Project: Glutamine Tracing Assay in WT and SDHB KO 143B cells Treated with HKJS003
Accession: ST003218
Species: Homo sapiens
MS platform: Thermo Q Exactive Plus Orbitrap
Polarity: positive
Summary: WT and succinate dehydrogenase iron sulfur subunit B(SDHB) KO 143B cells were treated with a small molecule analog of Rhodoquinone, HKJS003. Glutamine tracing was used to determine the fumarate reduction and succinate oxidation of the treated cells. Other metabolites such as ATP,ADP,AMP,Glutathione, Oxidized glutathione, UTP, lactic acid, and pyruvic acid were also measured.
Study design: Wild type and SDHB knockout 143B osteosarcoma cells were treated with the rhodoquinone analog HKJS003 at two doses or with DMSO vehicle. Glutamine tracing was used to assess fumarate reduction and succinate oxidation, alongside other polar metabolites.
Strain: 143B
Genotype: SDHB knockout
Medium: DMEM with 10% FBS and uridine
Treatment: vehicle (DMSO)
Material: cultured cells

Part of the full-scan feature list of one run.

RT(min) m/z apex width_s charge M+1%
9.23 254.137 5.6e4 7 - -
9.23 157.097 5.1e4 204 - -
9.23 136.066 4.6e4 11 - -
9.23 99.057 3.5e4 9 - -
9.25 212.212 1.2e5 35 - -
9.25 184.096 1.2e5 6 - -
9.25 156.150 8.7e4 49 - -
9.25 87.094 8.5e4 46 - -
9.25 87.049 6.0e4 13 - -
9.25 615.154 4.9e4 6 - -
9.25 116.053 4.8e4 59 - -
9.25 570.458 3.9e4 16 - -
9.25 213.094 3.9e4 17 - -
9.25 132.166 3.3e4 32 - -
9.28 616.152 9.5e4 13 - -
9.28 276.119 5.4e4 13 - -
9.28 163.054 5.1e4 64 - -
9.30 96.081 4.5e5 159 - -
9.30 191.066 7.3e4 16 - -
9.30 106.053 7.3e4 66 - -
9.30 283.130 5.7e4 10 - -
9.30 152.071 5.4e4 84 - -
9.30 208.133 3.9e4 120 - -
9.30 136.112 3.5e4 25 - -
9.30 298.097 3.3e4 16 - -
9.32 340.028 1.1e5 20 - -
9.32 279.686 8.4e4 13 - -
9.32 261.079 6.5e4 7 - -
9.32 376.053 6.5e4 9 - -
9.32 190.050 4.8e4 12 - -
9.32 168.102 4.2e4 20 - -
9.32 333.300 3.1e4 16 - -
9.35 288.147 1.5e5 13 - -
9.35 652.053 1.2e5 10 - -
9.35 262.103 8.2e4 26 - -
9.35 91.055 7.3e4 32 - -
9.35 214.969 6.9e4 10 - -
9.35 192.088 5.9e4 7 - -
9.35 284.127 4.7e4 9 - -
9.35 232.095 3.9e4 10 - -
9.37 231.098 3.0e5 12 - -
9.37 241.031 2.6e5 12 - -
9.37 280.149 1.4e5 12 - -
9.37 259.129 8.8e4 10 - -
9.37 166.065 6.8e4 19 - -
9.37 235.111 5.6e4 9 - -
9.37 561.197 5.1e4 6 - -
9.37 140.986 4.0e4 12 - -
9.37 237.185 2.9e4 13 - -
9.40 275.171 2.7e5 10 - -
9.40 330.073 2.5e5 13 - -
9.40 222.029 1.9e5 10 - -
9.40 196.010 1.3e5 9 - -
9.40 347.167 1.2e5 10 - -
9.40 283.153 9.8e4 10 - -
9.40 158.986 6.4e4 26 - -
9.40 235.092 6.3e4 19 - -
9.40 482.405 5.5e4 65 - -
9.40 278.136 5.3e4 13 - -
9.40 513.139 4.6e4 6 - -
9.40 193.085 4.5e4 9 - -
9.40 346.183 4.2e4 6 - -
9.40 166.123 4.1e4 25 - -
9.40 190.993 3.4e4 7 - -
9.42 234.077 3.2e5 10 - -
9.42 335.090 2.3e5 12 - -
9.42 284.172 2.0e5 9 - -
9.42 250.051 2.0e5 9 - -
9.42 129.139 1.7e5 9 - -
9.42 304.138 1.6e5 9 - -
9.42 228.037 1.4e5 10 - -
9.42 312.178 1.1e5 7 - -
9.42 112.112 1.1e5 13 - -
9.42 199.015 1.1e5 17 - -
9.42 284.033 1.0e5 10 - -
9.42 321.103 9.3e4 9 - -
9.42 482.188 9.1e4 7 - -
9.42 178.059 8.4e4 9 - -
9.42 176.069 8.4e4 7 - -
9.42 274.990 8.3e4 7 - -
9.42 315.095 7.5e4 9 - -
9.42 402.135 7.1e4 9 - -
9.42 157.074 6.7e4 9 - -
9.42 281.153 6.1e4 7 - -
9.42 265.080 5.9e4 14 - -
9.42 93.045 5.3e4 10 - -
9.42 346.047 4.9e4 9 - -
9.42 122.007 4.0e4 6 - -
9.42 209.033 3.1e4 14 - -
9.45 303.178 2.0e5 12 - -
9.45 128.954 1.8e5 9 - -
9.45 336.087 1.5e5 12 - -
9.45 156.991 1.4e5 33 - -
9.45 261.156 1.4e5 9 - -
9.45 74.095 1.3e5 9 - -
9.45 203.223 1.1e5 6 - -
9.45 389.121 1.1e5 12 - -
9.45 282.182 9.5e4 10 - -
9.45 97.992 7.1e4 29 - -
9.45 310.188 7.0e4 6 - -
9.45 436.075 6.9e4 10 - -
9.45 89.108 6.0e4 12 - -
9.45 333.083 4.4e4 7 - -
9.45 144.927 4.3e4 7 - -
9.45 138.066 3.3e4 10 - -
9.47 289.162 3.1e5 9 - -
9.47 253.008 8.7e4 16 - -
9.47 760.221 5.0e4 177 - -
9.47 186.149 3.8e4 10 - -
9.47 89.073 3.8e4 16 - -
9.47 200.165 3.6e4 14 - -
9.47 180.102 3.1e4 16 - -
9.47 97.085 3.0e4 25 - -
9.47 170.154 2.6e4 12 - -
9.49 363.999 9.4e4 7 - -
9.49 326.014 7.9e4 9 - -
9.49 165.068 6.6e4 23 - -
9.49 94.046 4.8e4 32 - -
9.49 184.133 4.3e4 10 - -
9.49 70.049 3.6e4 39 - -
9.49 117.068 2.7e4 10 - -
9.52 342.017 7.5e4 13 - -
9.52 262.907 7.2e4 7 - -
9.52 304.032 5.8e4 19 - -
9.52 186.113 3.9e4 27 - -
9.52 417.377 3.3e4 13 - -
9.52 133.080 2.8e4 19 - -
9.52 436.342 2.6e4 6 - -
9.52 184.089 2.6e4 12 - -
9.54 221.077 6.7e4 14 - -
9.54 325.056 5.1e4 9 - -
9.54 142.027 4.7e4 13 - -
9.54 268.103 3.4e4 12 - -
9.57 263.124 1.9e5 12 - -
9.57 209.059 1.4e5 14 - -
9.57 357.056 7.8e4 14 - -
9.57 248.088 5.0e4 17 - -
9.57 118.090 4.5e4 19 - -
9.57 443.965 3.6e4 6 - -
9.57 220.133 3.5e4 45 - -
9.57 436.866 3.3e4 9 - -
9.57 188.129 3.2e4 12 - -
9.59 256.928 1.0e5 17 - -
9.59 414.884 9.9e4 19 - -
9.59 380.132 5.6e4 12 - -
9.59 381.952 5.0e4 22 - -
9.59 421.983 3.7e4 19 - -
9.59 335.932 3.7e4 26 - -
9.59 501.950 3.6e4 13 - -
9.59 107.071 3.1e4 24 - -
9.59 237.185 3.1e4 16 - -
9.59 115.070 2.7e4 14 - -
9.61 438.843 2.0e5 16 - -
9.61 461.918 1.5e5 16 - -
9.61 141.114 1.0e5 203 - -
9.61 357.934 1.0e5 23 - -
9.61 310.086 5.3e4 85 - -
9.61 232.170 4.4e4 25 - -
9.61 267.039 4.0e4 19 - -
9.61 139.988 3.6e4 9 - -
9.61 163.123 2.6e4 16 - -
9.64 416.861 2.7e5 14 - -
9.64 336.894 2.4e5 17 - -
9.64 338.076 2.3e5 10 - -
9.64 98.985 1.7e5 17 - -
9.64 378.966 9.8e4 17 - -
9.64 184.082 8.7e4 11 - -
9.64 300.984 7.0e4 75 - -
9.64 396.861 5.9e4 19 - -
9.64 239.070 5.8e4 13 - -
9.64 310.098 5.1e4 45 - -
9.64 207.005 5.0e4 11 - -
9.64 132.121 4.3e4 16 - -
9.64 526.432 4.1e4 112 - -
9.64 182.081 3.4e4 48 - -
9.66 134.027 3.6e5 13 - -
9.66 109.029 2.8e5 13 - -
9.66 290.146 2.8e5 13 - -
9.66 267.065 2.8e5 13 - -
9.66 321.018 1.1e5 16 - -
9.66 160.043 8.0e4 10 - -
9.66 474.948 7.4e4 14 - -
9.66 638.928 7.2e4 11 - -
9.66 222.112 4.5e4 30 - -
9.66 476.827 4.4e4 10 - -
9.66 196.961 4.2e4 6 - -
9.66 159.100 3.8e4 14 - -
9.66 190.050 3.7e4 20 - -
9.66 476.944 3.2e4 9 - -
9.66 227.201 3.1e4 20 - -
9.66 150.067 2.7e4 11 - -
9.66 155.082 2.3e4 13 - -
9.69 88.022 4.4e5 13 - -
9.69 224.072 3.9e5 11 - -
9.69 376.971 2.0e5 16 - -
9.69 283.019 1.7e5 23 - -
9.69 322.016 1.6e5 17 - -
9.69 74.095 1.4e5 14 - -
9.69 279.992 1.1e5 13 - -
9.69 377.969 7.6e4 11 - -
9.69 460.824 5.7e4 14 - -
9.69 81.034 4.8e4 11 - -
9.69 105.104 4.7e4 35 - -
9.69 272.053 4.6e4 7 - -
9.69 172.146 4.2e4 12 - -
9.69 660.910 3.9e4 6 - -
9.69 313.321 3.8e4 25 - -
9.69 253.093 2.9e4 11 - -
9.71 320.021 4.5e5 16 - -
9.71 278.994 3.7e5 16 - -
9.71 280.990 1.8e5 14 - -
9.71 398.953 5.6e4 17 - -
9.71 167.082 5.5e4 84 - -
9.71 158.137 4.1e4 19 - -
9.71 433.887 4.1e4 13 - -
9.71 149.082 3.0e4 13 - -
9.73 420.332 3.9e4 35 - -
9.73 230.175 3.6e4 17 - -
9.73 107.066 3.5e4 20 - -
9.73 133.086 3.2e4 12 - -
9.73 87.045 3.1e4 27 - -
9.76 262.140 2.9e5 13 1 11
9.76 304.162 1.5e5 10 - -
9.76 306.095 1.5e5 22 - -
9.76 184.048 8.1e4 16 - -
9.76 225.016 5.9e4 12 - -
9.76 120.966 5.9e4 22 - -
9.76 133.125 4.8e4 19 - -
9.76 498.809 4.3e4 17 - -
9.76 316.895 4.0e4 19 - -
9.76 74.103 3.7e4 26 - -
9.76 150.058 3.5e4 36 - -
9.78 243.027 3.1e5 17 - -
9.78 310.113 1.9e5 12 - -
9.78 261.037 1.6e5 12 - -
9.78 358.876 1.3e5 23 - -
9.78 311.110 1.2e5 12 - -
9.78 298.116 9.1e4 12 - -
9.78 314.120 7.2e4 9 - -
9.78 380.858 6.0e4 22 - -
9.78 124.059 3.8e4 51 - -
9.78 292.103 3.3e4 9 - -
9.78 141.091 3.2e4 25 - -
9.78 160.133 2.8e4 13 - -
9.81 316.127 3.9e5 12 - -
9.81 297.120 1.3e5 10 - -
9.81 313.123 1.3e5 12 - -
9.81 258.663 7.2e4 22 - -
9.81 184.082 5.8e4 28 - -
9.81 118.091 4.7e4 26 - -
9.81 280.163 3.6e4 23 - -
9.83 87.100 4.2e4 14 - -
9.83 237.016 4.0e4 6 - -
9.83 313.030 3.7e4 7 - -
9.83 178.159 3.6e4 22 - -
9.83 200.128 2.8e4 14 - -
9.85 273.037 1.3e5 13 - -
9.85 210.099 7.7e4 13 - -
9.85 219.005 7.6e4 13 - -
9.85 211.096 5.3e4 14 - -
9.85 293.099 4.6e4 12 - -
9.85 145.170 3.9e4 40 - -
9.85 186.124 3.8e4 27 - -
9.85 336.105 3.6e4 10 - -
9.85 244.191 3.1e4 28 - -
9.85 282.101 2.8e4 9 - -
9.85 313.176 2.7e4 20 - -
9.88 116.107 3.0e5 267 - -
9.88 276.155 2.2e5 13 - -
9.88 205.082 1.5e5 13 - -
9.88 627.949 1.4e5 14 1 30
9.88 184.065 8.1e4 25 - -
9.88 104.104 7.5e4 19 - -
9.88 118.082 5.6e4 49 - -
9.88 130.154 4.4e4 45 - -
9.88 221.074 4.1e4 17 - -
9.88 192.175 3.6e4 10 - -
9.88 218.984 3.5e4 9 - -
9.88 202.144 3.2e4 20 - -
9.88 166.046 2.6e4 10 - -
9.90 97.029 1.0e5 10 - -
9.90 532.978 7.5e4 7 - -
9.90 725.926 6.6e4 12 - -
9.90 260.197 5.2e4 9 - -
9.90 185.129 3.9e4 42 - -
9.90 220.206 3.0e4 14 - -
9.93 529.970 3.7e5 14 1 31
9.93 570.999 3.1e5 14 - -
9.93 511.991 3.0e5 14 1 18
9.93 529.987 1.8e5 23 - -
9.93 553.061 1.7e5 17 1 25
9.93 572.995 8.8e4 13 - -
9.93 532.964 8.5e4 13 1 49
9.93 179.049 8.5e4 62 - -
9.93 567.970 7.7e4 10 - -
9.93 630.941 4.4e4 9 - -
9.93 130.164 4.4e4 26 - -
9.93 113.091 3.2e4 9 - -
9.95 97.029 1.8e5 10 - -
9.95 88.040 1.7e5 14 - -
9.95 573.991 8.7e4 16 1 55
9.95 222.116 8.0e4 46 - -
9.95 312.105 5.8e4 39 - -
9.95 665.039 5.7e4 10 - -
9.95 546.999 5.1e4 12 - -
9.95 113.060 3.9e4 46 - -
9.95 128.082 2.9e4 19 - -
9.95 200.201 2.8e4 19 - -
9.95 143.118 2.7e4 20 - -
9.97 570.458 4.0e4 38 - -
9.97 89.037 4.0e4 10 - -
9.97 190.050 3.7e4 12 - -
9.97 251.185 3.7e4 10 - -
9.97 292.982 3.6e4 7 - -
9.97 333.300 3.2e4 19 - -
9.97 213.094 3.1e4 22 - -
10.00 96.081 3.9e5 55 - -
10.00 567.063 2.0e5 12 - -
10.00 187.013 1.4e5 13 - -
10.00 572.000 1.1e5 14 - -
10.00 207.998 1.0e5 17 - -
10.00 502.987 5.0e4 12 - -
10.00 137.059 4.8e4 51 - -
10.00 180.102 3.8e4 41 - -
10.00 165.102 3.5e4 52 - -
10.00 274.971 3.5e4 9 - -
10.00 536.374 3.4e4 19 - -
10.00 240.143 3.1e4 13 - -
10.00 307.033 2.9e4 9 - -
10.02 589.045 3.5e5 14 1 20
10.02 612.121 2.5e5 14 1 23
10.02 176.038 1.8e5 12 - -
10.02 205.155 1.6e5 19 - -
10.02 426.991 1.3e5 16 - -
10.02 450.067 1.2e5 14 - -
10.02 104.111 7.3e4 17 - -
10.02 346.126 5.1e4 10 - -
10.02 118.091 4.6e4 16 - -
10.02 257.153 4.4e4 16 - -
10.02 137.065 4.4e4 27 - -
10.02 185.184 4.3e4 155 - -
10.02 436.342 4.0e4 168 - -
10.02 605.018 3.5e4 6 - -
10.02 222.112 3.5e4 16 - -
10.02 121.101 3.3e4 16 - -
10.02 158.137 3.1e4 28 - -
10.05 611.027 7.3e4 13 - -
10.05 195.080 7.3e4 10 - -
10.05 237.185 3.5e4 10 - -
10.05 123.117 3.4e4 13 - -
10.05 145.170 3.1e4 39 - -
10.07 191.066 3.1e5 13 - -
10.07 290.146 6.0e4 10 - -
10.07 192.063 5.3e4 12 - -
10.07 294.140 4.6e4 6 - -
10.07 319.114 4.1e4 7 - -
10.07 159.077 2.7e4 12 - -
10.10 291.130 1.7e5 12 - -
10.10 295.143 1.5e5 12 - -
10.10 274.014 7.3e4 20 - -
10.10 337.172 6.9e4 10 - -
10.10 134.045 5.4e4 15 - -
10.10 293.137 4.8e4 10 - -
10.10 196.077 4.3e4 10 - -
10.10 97.085 3.2e4 28 - -
10.10 708.511 3.2e4 20 - -
10.10 72.045 3.1e4 22 - -
10.12 160.097 2.8e4 12 - -
10.14 303.048 1.0e5 15 - -
10.14 364.065 6.3e4 12 - -
10.14 130.164 4.4e4 29 - -
10.14 183.169 3.7e4 94 - -
10.14 126.078 3.7e4 32 - -
10.14 429.279 3.0e4 12 - -
10.17 74.095 1.3e5 29 - -
10.17 309.166 5.6e4 15 - -
10.17 139.053 5.4e4 70 - -
10.17 131.156 4.0e4 16 - -
10.17 210.113 3.4e4 20 - -
10.17 139.075 3.1e4 13 - -
10.19 333.058 1.1e5 15 - -
10.19 402.978 8.0e4 13 - -
10.19 118.091 4.8e4 17 - -
10.19 132.056 4.0e4 16 - -
10.22 243.026 3.7e5 13 - -
10.22 261.037 3.7e5 13 - -
10.22 98.985 2.9e5 13 - -
10.22 207.005 2.1e5 13 - -
10.22 521.067 6.3e4 6 - -
10.22 543.050 5.8e4 7 - -
10.22 706.225 5.6e4 17 - -
10.22 360.996 5.5e4 7 - -
10.22 424.959 4.1e4 10 - -
10.22 319.161 4.0e4 10 - -
10.22 344.228 3.6e4 9 - -
10.22 220.170 3.5e4 30 - -
10.24 148.061 2.9e5 13 - -
10.24 266.115 2.6e5 35 - -
10.24 144.048 2.5e5 36 - -
10.24 427.095 2.0e5 13 - -
